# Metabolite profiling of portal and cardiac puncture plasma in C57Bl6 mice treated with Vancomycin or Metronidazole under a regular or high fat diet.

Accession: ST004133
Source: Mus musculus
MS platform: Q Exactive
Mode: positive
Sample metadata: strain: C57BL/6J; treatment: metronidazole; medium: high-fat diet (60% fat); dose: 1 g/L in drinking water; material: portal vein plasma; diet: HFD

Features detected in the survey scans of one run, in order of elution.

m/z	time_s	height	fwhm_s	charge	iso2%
364.339	112	9.8e5	3	1	-
183.101	112	8.9e5	11	-	-
205.121	112	4.8e5	3	-	-
347.313	112	4.7e5	2	-	-
127.075	112	4.6e5	2	-	-
657.249	112	4.2e5	3	-	-
111.043	112	4.0e5	2	-	-
240.085	112	3.6e5	3	-	-
139.111	112	3.1e5	3	-	-
109.064	112	2.6e5	2	-	-
129.054	112	2.5e5	2	-	-
197.153	112	2.3e5	3	-	-
391.266	112	2.2e5	3	-	-
155.069	113	2.4e6	5	1	-
279.017	113	2.1e6	3	-	-
304.210	113	1.9e6	3	1	-
325.116	113	1.1e6	5	-	-
310.059	113	9.6e5	3	-	-
374.140	113	7.6e5	2	-	-
137.095	113	6.6e5	10	-	-
163.074	113	4.7e5	3	-	-
354.334	113	3.4e5	2	-	-
217.142	113	2.5e5	1	-	-
345.151	113	2.5e5	3	-	-
633.250	113	2.5e5	3	-	-
627.239	113	2.4e5	4	-	-
419.142	113	2.0e5	2	-	-
244.153	113	2.1e6	3	1	-
350.324	113	1.1e6	2	1	-
209.116	113	1.0e6	6	1	-
214.106	113	5.2e5	3	-	-
332.240	113	5.0e5	3	-	-
333.297	113	4.8e5	3	-	-
74.096	113	4.5e5	10	-	-
165.090	113	4.4e5	3	-	-
191.163	113	4.3e5	2	-	-
251.162	113	4.3e5	4	-	-
343.126	113	3.3e5	3	-	-
237.991	113	3.2e5	3	-	-
323.083	113	3.0e5	1	-	-
70.010	113	2.9e5	2	-	-
343.149	113	2.6e5	2	-	-
483.292	113	1.8e5	2	-	-
248.148	113	1.7e6	4	1	-
282.028	113	4.7e5	3	-	-
181.085	113	4.5e5	3	-	-
501.303	113	3.8e5	3	-	-
86.096	113	3.3e5	2	-	-
440.309	113	3.2e5	2	-	-
71.794	113	3.1e5	2	-	-
494.189	113	2.9e5	2	-	-
93.069	113	2.9e5	2	-	-
145.049	113	2.4e5	1	-	-
441.245	113	2.4e5	2	-	-
283.092	113	2.2e5	2	-	-
141.054	113	2.1e6	2	-	-
285.167	113	1.7e6	6	1	50
256.116	113	1.2e6	3	1	-
149.059	113	8.6e5	3	-	-
224.090	113	8.1e5	3	-	-
121.064	113	6.8e5	5	-	-
203.090	113	6.3e5	3	-	-
190.106	113	5.4e5	3	-	-
358.146	113	4.2e5	2	-	-
220.059	113	2.7e5	3	-	-
85.028	113	2.4e5	3	-	-
118.085	113	2.1e5	2	-	-
415.230	113	1.9e5	2	-	-
113.059	114	1.5e6	4	-	-
261.204	114	6.4e5	2	-	-
226.106	114	4.2e5	5	-	-
359.157	114	3.6e5	2	-	-
255.120	114	3.3e5	4	-	-
295.012	114	3.2e5	1	-	-
459.256	114	2.7e5	3	-	-
361.173	114	2.4e6	2	1	-
267.118	114	1.8e6	2	-	-
158.153	114	1.3e6	2	-	-
118.064	114	8.5e5	9	-	-
352.318	114	6.9e5	2	-	-
100.075	114	6.6e5	2	-	-
257.137	114	6.4e5	6	-	-
258.205	114	5.0e5	3	-	-
71.085	114	4.9e5	3	-	-
508.204	114	2.7e5	3	-	-
344.277	114	2.6e5	1	-	-
401.250	114	2.5e5	2	-	-
336.308	114	1.9e6	2	1	-
319.282	114	9.9e5	2	1	-
167.069	114	9.0e5	5	-	-
249.204	114	6.4e5	3	-	-
79.054	114	5.1e5	2	-	-
101.023	114	3.3e5	2	-	-
346.165	114	2.7e5	2	-	-
403.147	114	2.3e5	3	-	-
127.111	114	2.2e6	2	1	-
209.077	114	1.7e6	1	-	-
232.153	114	1.3e6	2	-	-
105.069	114	1.2e6	2	-	-
81.069	114	1.0e6	2	-	-
